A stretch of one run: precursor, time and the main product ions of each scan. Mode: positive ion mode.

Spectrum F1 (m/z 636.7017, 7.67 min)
Peak ProductMz INTENSITY
1 297.1194 2
2 324.3532 16
3 325.3541 7
4 328.3456 5
5 352.3851 13
6 353.3864 8
7 354.3873 2
8 356.3847 2
9 618.6976 5
10 634.7348 4
11 635.1447 2
12 636.7014 100

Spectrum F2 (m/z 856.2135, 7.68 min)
Peak ProductMz INTENSITY
1 190.8809 11
2 223.0443 12
3 284.9978 10
4 300.0455 8
5 301.0420 9
6 355.0600 25
7 356.0591 19
8 357.0573 38
9 358.0576 12
10 359.0188 8
11 360.0183 11
12 372.0932 8
13 373.0914 11
14 856.2100 100

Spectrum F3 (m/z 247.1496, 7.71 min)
Peak ProductMz INTENSITY
1 107.0288 10
2 124.0566 100
3 148.0595 22
4 165.0892 18
5 189.0928 4

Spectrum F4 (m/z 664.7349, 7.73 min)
Peak ProductMz INTENSITY
1 136.0331 3
2 284.7996 5
3 327.0726 3
4 352.3852 23
5 353.3875 5
6 437.1824 6
7 439.1949 7
8 495.2621 15
9 496.2689 4
10 551.3283 7
11 622.0267 4
12 647.7438 3
13 662.7131 4
14 664.7343 100

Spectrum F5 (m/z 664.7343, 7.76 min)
Peak ProductMz INTENSITY
1 184.8643 4
2 196.9753 3
3 209.0593 3
4 284.7983 6
5 352.3817 23
6 353.3847 7
7 437.1973 4
8 438.1944 5
9 439.2077 4
10 495.2645 16
11 496.2660 5
12 551.3208 7
13 646.7172 8
14 664.7344 100

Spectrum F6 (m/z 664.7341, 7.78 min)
Peak ProductMz INTENSITY
1 123.0135 4
2 158.9385 3
3 284.8006 4
4 352.3837 28
5 353.3885 10
6 356.3757 7
7 437.1867 5
8 438.1928 3
9 495.2651 12
10 551.3248 9
11 607.3939 6
12 646.7271 5
13 662.7258 4
14 664.7340 100

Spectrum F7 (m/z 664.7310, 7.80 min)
Peak ProductMz INTENSITY
1 123.0135 5
2 237.0934 4
3 284.8011 5
4 352.3832 23
5 353.3928 8
6 356.3763 4
7 437.1833 5
8 438.1913 4
9 495.2587 11
10 551.3290 8
11 646.7236 5
12 664.7304 100

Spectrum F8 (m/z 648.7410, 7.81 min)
Peak ProductMz INTENSITY
1 647.3580 4
2 647.4366 5
3 648.4716 4
4 648.7361 100

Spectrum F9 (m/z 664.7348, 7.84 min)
Peak ProductMz INTENSITY
1 352.3834 15
2 353.3880 10
3 437.1858 6
4 439.1972 4
5 440.1986 3
6 495.2612 14
7 496.2494 3
8 551.3211 6
9 552.3201 5
10 607.3909 3
11 646.7143 5
12 647.7216 3
13 664.7332 100

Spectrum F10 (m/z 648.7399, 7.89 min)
Peak ProductMz INTENSITY
1 481.2458 3
2 608.4219 4
3 648.7384 100

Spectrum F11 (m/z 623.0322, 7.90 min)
Peak ProductMz INTENSITY
1 289.9312 6
2 331.9425 12
3 351.9506 8
4 393.9627 23
5 413.9688 13
6 415.9647 12
7 455.9813 20
8 475.9893 18
9 477.9837 32
10 540.0037 87
11 541.0071 11
12 558.0133 30
13 620.7066 16
14 623.0315 100

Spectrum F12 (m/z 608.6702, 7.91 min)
Peak ProductMz INTENSITY
1 282.3001 1
2 296.3174 19
3 297.3214 4
4 298.3247 1
5 300.3122 2
6 324.3512 1
7 338.3647 1
8 352.3846 16
9 353.3897 5
10 354.3872 1
11 356.3781 2
12 590.6632 5
13 591.6601 2
14 608.6708 100

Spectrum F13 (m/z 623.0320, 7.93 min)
Peak ProductMz INTENSITY
1 289.9304 7
2 331.9420 11
3 351.9500 8
4 393.9631 18
5 413.9703 15
6 415.9641 12
7 455.9833 19
8 475.9900 22
9 477.9846 35
10 540.0035 88
11 541.0045 9
12 558.0143 29
13 620.7086 17
14 623.0318 100

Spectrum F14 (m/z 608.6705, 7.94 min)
Peak ProductMz INTENSITY
1 282.3056 1
2 296.3177 21
3 297.3210 5
4 300.3132 3
5 324.3510 2
6 338.3723 1
7 352.3849 21
8 353.3874 5
9 356.3821 2
10 590.6606 7
11 591.6621 3
12 592.6678 1
13 606.6888 1
14 608.6703 100

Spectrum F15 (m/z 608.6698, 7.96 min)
Peak ProductMz INTENSITY
1 296.3184 26
2 297.3210 8
3 300.3141 4
4 324.3513 1
5 338.3672 1
6 352.3846 22
7 353.3871 7
8 356.3786 2
9 437.1933 1
10 590.6583 8
11 591.6596 5
12 606.6907 1
13 608.6702 100

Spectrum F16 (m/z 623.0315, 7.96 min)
Peak ProductMz INTENSITY
1 289.9300 6
2 331.9397 10
3 351.9519 6
4 393.9625 18
5 413.9687 11
6 415.9665 11
7 455.9832 17
8 475.9905 19
9 477.9846 29
10 540.0041 88
11 541.0079 11
12 558.0150 24
13 620.7051 19
14 623.0316 100

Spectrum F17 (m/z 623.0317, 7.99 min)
Peak ProductMz INTENSITY
1 331.9414 12
2 351.9482 6
3 393.9619 21
4 413.9693 14
5 415.9648 14
6 455.9815 13
7 457.9771 7
8 475.9893 22
9 477.9839 35
10 540.0040 89
11 541.0034 12
12 558.0142 32
13 620.7073 23
14 623.0319 100

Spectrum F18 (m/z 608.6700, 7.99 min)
Peak ProductMz INTENSITY
1 296.3181 24
2 297.3211 5
3 300.3119 2
4 324.3513 1
5 338.3659 1
6 352.3843 17
7 353.3867 5
8 356.3799 2
9 590.6586 6
10 591.6596 3
11 608.6702 100

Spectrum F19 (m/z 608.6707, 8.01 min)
Peak ProductMz INTENSITY
1 282.3023 1
2 296.3181 25
3 297.3211 6
4 300.3109 2
5 324.3525 1
6 352.3844 21
7 353.3879 6
8 356.3800 2
9 590.6600 7
10 591.6627 3
11 608.6699 100

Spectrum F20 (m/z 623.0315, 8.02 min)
Peak ProductMz INTENSITY
1 331.9423 8
2 351.9502 6
3 393.9620 18
4 413.9699 13
5 415.9662 12
6 455.9823 15
7 457.9798 6
8 475.9883 19
9 477.9845 24
10 540.0042 79
11 541.0084 9
12 558.0153 26
13 620.7061 18
14 623.0313 100

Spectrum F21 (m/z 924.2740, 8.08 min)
Peak ProductMz INTENSITY
1 223.0443 17
2 281.0341 10
3 299.0503 19
4 355.0602 100
5 356.0594 21
6 357.0574 21
7 359.0179 35
8 360.0193 12
9 371.0928 43
10 372.0957 11
11 373.0876 9
12 429.0794 33
13 430.0815 12
14 445.1147 18

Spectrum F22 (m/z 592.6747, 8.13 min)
Peak ProductMz INTENSITY
1 179.0415 1
2 196.9715 2
3 284.3232 1
4 590.4427 1
5 592.6761 100

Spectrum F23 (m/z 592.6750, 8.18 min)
Peak ProductMz INTENSITY
1 80.9107 2
2 123.0126 1
3 196.9688 1
4 284.3174 2
5 311.2835 1
6 592.6743 100

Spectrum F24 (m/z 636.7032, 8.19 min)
Peak ProductMz INTENSITY
1 196.9662 2
2 225.0559 2
3 296.3197 3
4 324.3509 21
5 325.3609 4
6 352.3844 16
7 353.3835 4
8 618.6917 9
9 619.6948 4
10 633.4555 2
11 634.1380 2
12 634.4532 2
13 634.7159 4
14 636.7016 100

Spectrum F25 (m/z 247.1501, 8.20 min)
Peak ProductMz INTENSITY
1 107.0274 11
2 124.0569 100
3 148.0597 28
4 149.0629 6
5 165.0888 7

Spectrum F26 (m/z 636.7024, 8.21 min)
Peak ProductMz INTENSITY
1 90.9395 2
2 296.3229 3
3 324.3530 19
4 325.3553 6
5 328.3497 5
6 352.3832 20
7 353.3896 6
8 618.6935 10
9 619.7065 3
10 633.4539 3
11 634.1669 2
12 634.7334 4
13 636.7024 100

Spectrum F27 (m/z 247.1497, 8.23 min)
Peak ProductMz INTENSITY
1 83.0246 5
2 107.0278 8
3 124.0573 100
4 125.0584 12
5 148.0609 22
6 165.0880 8

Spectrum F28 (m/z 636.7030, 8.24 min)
Peak ProductMz INTENSITY
1 324.3514 16
2 325.3515 3
3 352.3829 14
4 353.3887 7
5 380.4155 3
6 469.1971 2
7 618.6926 5
8 634.7183 3
9 636.7018 100

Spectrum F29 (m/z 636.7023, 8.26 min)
Peak ProductMz INTENSITY
1 226.9285 2
2 267.1060 2
3 295.1348 2
4 324.3510 15
5 325.3570 5
6 352.3807 13
7 353.3996 2
8 356.3836 2
9 618.6925 7
10 619.7034 3
11 633.4655 2
12 634.1523 2
13 634.7236 4
14 636.7025 100

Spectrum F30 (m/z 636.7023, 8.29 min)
Peak ProductMz INTENSITY
1 196.9747 2
2 296.3218 3
3 297.3273 2
4 324.3533 14
5 325.3536 3
6 352.3855 11
7 353.3867 6
8 380.4277 2
9 618.6953 8
10 619.6947 5
11 633.3379 2
12 634.1585 2
13 634.7189 3
14 636.7026 100

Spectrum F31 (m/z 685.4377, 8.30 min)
Peak ProductMz INTENSITY
1 685.4370 100
2 685.5693 2

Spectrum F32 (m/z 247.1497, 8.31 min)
Peak ProductMz INTENSITY
1 83.0246 5
2 107.0278 6
3 124.0572 100
4 125.0596 8
5 148.0606 19
6 165.0894 14

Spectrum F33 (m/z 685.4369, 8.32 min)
Peak ProductMz INTENSITY
1 684.3967 1
2 685.3597 1
3 685.4380 100

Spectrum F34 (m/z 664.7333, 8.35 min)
Peak ProductMz INTENSITY
1 196.9746 5
2 352.3829 16
3 353.3849 8
4 356.3778 5
5 383.1314 4
6 439.1942 12
7 495.2640 40
8 496.2648 11
9 551.3304 21
10 552.3301 6
11 607.3911 17
12 608.4000 4
13 646.7202 3
14 664.7339 100

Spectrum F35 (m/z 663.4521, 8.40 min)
Peak ProductMz INTENSITY
1 352.3822 29
2 353.3824 8
3 383.1388 8
4 437.1886 12
5 439.1950 23
6 440.1954 11
7 495.2626 100
8 496.2659 23
9 551.3250 54
10 552.3300 32
11 607.3884 36
12 608.3918 12
13 646.7202 9
14 663.4537 22

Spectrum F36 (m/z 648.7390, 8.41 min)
Peak ProductMz INTENSITY
1 158.9427 5
2 648.7401 100

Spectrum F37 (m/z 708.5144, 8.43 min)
Peak ProductMz INTENSITY
1 439.1971 13
2 440.1978 6
3 495.2615 85
4 496.2686 27
5 497.2777 9
6 551.3256 100
7 552.3336 39
8 553.3319 8
9 607.3864 89
10 608.3920 58
11 609.3986 11
12 663.4554 77
13 664.4618 34
14 665.4636 7

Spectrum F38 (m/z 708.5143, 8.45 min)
Peak ProductMz INTENSITY
1 439.1972 27
2 440.1989 6
3 495.2626 93
4 496.2682 30
5 551.3276 99
6 552.3311 43
7 553.3390 5
8 607.3909 100
9 608.3911 37
10 609.3995 6
11 610.4120 7
12 663.4525 79
13 664.4557 44
14 665.4609 6

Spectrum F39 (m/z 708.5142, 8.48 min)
Peak ProductMz INTENSITY
1 437.1850 7
2 439.1970 26
3 440.1973 7
4 495.2610 93
5 496.2652 24
6 497.2637 7
7 551.3278 100
8 552.3255 37
9 553.3281 8
10 607.3929 74
11 608.3936 21
12 663.4566 54
13 664.4583 29
14 665.4691 7

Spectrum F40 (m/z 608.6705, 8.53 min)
Peak ProductMz INTENSITY
1 296.3185 20
2 297.3222 4
3 300.3121 3
4 325.3529 1
5 352.3841 20
6 353.3887 7
7 354.3961 1
8 356.3783 3
9 590.6628 7
10 591.6653 3
11 606.6901 2
12 608.6705 100

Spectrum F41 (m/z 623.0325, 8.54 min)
Peak ProductMz INTENSITY
1 289.9295 9
2 331.9409 10
3 351.9506 10
4 393.9604 20
5 413.9694 10
6 415.9675 13
7 455.9825 10
8 475.9886 17
9 477.9844 37
10 540.0032 79
11 541.0048 9
12 558.0162 29
13 620.7059 33
14 623.0298 100

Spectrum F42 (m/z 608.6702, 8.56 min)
Peak ProductMz INTENSITY
1 296.3189 23
2 297.3222 5
3 300.3123 1
4 301.3095 1
5 352.3839 24
6 353.3898 7
7 356.3762 3
8 590.6599 9
9 591.6618 5
10 592.6677 1
11 608.6692 100

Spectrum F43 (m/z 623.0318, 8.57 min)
Peak ProductMz INTENSITY
1 291.9273 9
2 331.9426 11
3 351.9501 8
4 393.9628 22
5 413.9702 16
6 415.9639 13
7 455.9799 15
8 475.9890 20
9 477.9837 32
10 540.0037 84
11 541.0071 11
12 558.0134 26
13 620.7080 39
14 623.0324 100

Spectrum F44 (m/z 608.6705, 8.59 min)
Peak ProductMz INTENSITY
1 296.3186 21
2 297.3212 4
3 300.3140 2
4 338.3702 2
5 352.3845 21
6 353.3866 5
7 356.3792 2
8 437.1896 1
9 590.6635 7
10 591.6633 2
11 608.6706 100

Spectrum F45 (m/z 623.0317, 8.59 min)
Peak ProductMz INTENSITY
1 331.9424 11
2 351.9474 6
3 393.9634 21
4 413.9680 11
5 415.9655 17
6 455.9795 14
7 457.9799 7
8 475.9912 22
9 477.9847 35
10 540.0038 80
11 541.0046 9
12 558.0134 28
13 620.7054 40
14 623.0320 100

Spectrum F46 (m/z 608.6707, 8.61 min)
Peak ProductMz INTENSITY
1 296.3174 21
2 297.3217 5
3 300.3143 3
4 338.3700 2
5 352.3839 19
6 353.3878 6
7 354.3905 1
8 356.3785 2
9 437.1879 1
10 590.6600 7
11 591.6639 3
12 592.6677 2
13 606.6943 1
14 608.6699 100

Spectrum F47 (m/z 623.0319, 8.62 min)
Peak ProductMz INTENSITY
1 331.9443 8
2 351.9492 10
3 393.9642 15
4 413.9708 10
5 415.9669 10
6 455.9818 17
7 457.9777 7
8 475.9871 16
9 477.9864 33
10 540.0035 78
11 541.0087 6
12 558.0157 25
13 620.7056 49
14 623.0315 100

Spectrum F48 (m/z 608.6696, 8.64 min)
Peak ProductMz INTENSITY
1 296.3177 20
2 297.3210 5
3 300.3123 2
4 301.3184 1
5 324.3485 1
6 338.3647 1
7 352.3835 15
8 353.3890 4
9 356.3830 2
10 437.1892 1
11 590.6596 8
12 591.6647 4
13 608.6702 100

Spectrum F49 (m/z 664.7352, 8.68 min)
Peak ProductMz INTENSITY
1 90.9409 4
2 352.3870 29
3 353.3870 13
4 356.3810 4
5 495.2669 7
6 496.2668 7
7 551.3210 6
8 607.3824 6
9 646.7303 9
10 662.7314 5
11 664.7349 100

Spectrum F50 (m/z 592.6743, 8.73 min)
Peak ProductMz INTENSITY
1 90.9420 1
2 158.9381 1
3 165.0264 1
4 589.3978 2
5 592.6745 100

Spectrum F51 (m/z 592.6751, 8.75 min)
Peak ProductMz INTENSITY
1 196.9754 2
2 284.3170 1
3 589.4108 2
4 592.6748 100

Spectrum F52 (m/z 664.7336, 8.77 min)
Peak ProductMz INTENSITY
1 90.9414 3
2 137.0279 3
3 352.3829 25
4 353.3892 3
5 437.1898 4
6 439.2027 3
7 495.2628 5
8 646.7163 4
9 664.7360 100

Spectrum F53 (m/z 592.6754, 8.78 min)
Peak ProductMz INTENSITY
1 123.0103 1
2 179.0474 1
3 340.3818 1
4 590.4274 2
5 592.6744 100

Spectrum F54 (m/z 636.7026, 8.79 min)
Peak ProductMz INTENSITY
1 158.9367 3
2 324.3492 13
3 325.3581 3
4 352.3835 15
5 353.3854 7
6 356.3775 2
7 618.6931 6
8 619.6937 3
9 634.1376 2
10 634.4083 2
11 634.7329 3
12 635.1352 2
13 636.7015 100

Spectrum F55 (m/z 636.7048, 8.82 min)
Peak ProductMz INTENSITY
1 226.9303 3
2 324.3502 13
3 325.3521 3
4 328.3360 2
5 352.3864 11
6 353.3904 3
7 356.3800 4
8 380.4173 2
9 618.7007 5
10 619.6943 4
11 634.4639 2
12 634.7172 4
13 635.1396 3
14 636.7001 100

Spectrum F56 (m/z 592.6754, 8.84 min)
Peak ProductMz INTENSITY
1 132.9589 1
2 340.3796 1
3 589.4250 1
4 592.6750 100

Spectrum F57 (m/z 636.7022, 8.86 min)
Peak ProductMz INTENSITY
1 90.9412 6
2 283.2494 3
3 296.3186 4
4 324.3540 18
5 325.3573 6
6 328.3473 4
7 352.3849 15
8 353.3876 5
9 618.6879 6
10 633.4222 3
11 634.1458 3
12 634.3729 3
13 634.7281 4
14 636.7010 100

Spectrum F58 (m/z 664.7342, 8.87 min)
Peak ProductMz INTENSITY
1 158.9372 4
2 195.0829 4
3 196.9710 3
4 226.9284 4
5 338.3702 3
6 352.3867 20
7 353.3765 4
8 437.1865 3
9 495.2675 4
10 646.7282 3
11 664.7336 100

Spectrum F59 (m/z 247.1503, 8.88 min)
Peak ProductMz INTENSITY
1 107.0268 12
2 124.0569 100
3 125.0604 6
4 148.0611 40
5 165.0900 5

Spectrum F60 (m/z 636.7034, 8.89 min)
Peak ProductMz INTENSITY
1 90.9410 3
2 158.9401 3
3 226.9335 2
4 324.3511 17
5 328.3454 3
6 352.3846 15
7 353.3908 5
8 356.3804 6
9 618.6956 10
10 634.7210 3
11 636.7033 100

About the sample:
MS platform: impact HD
Run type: blank
Data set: Trachymyrmex septentrionalis fungus gardens - NJ2017-NC2019
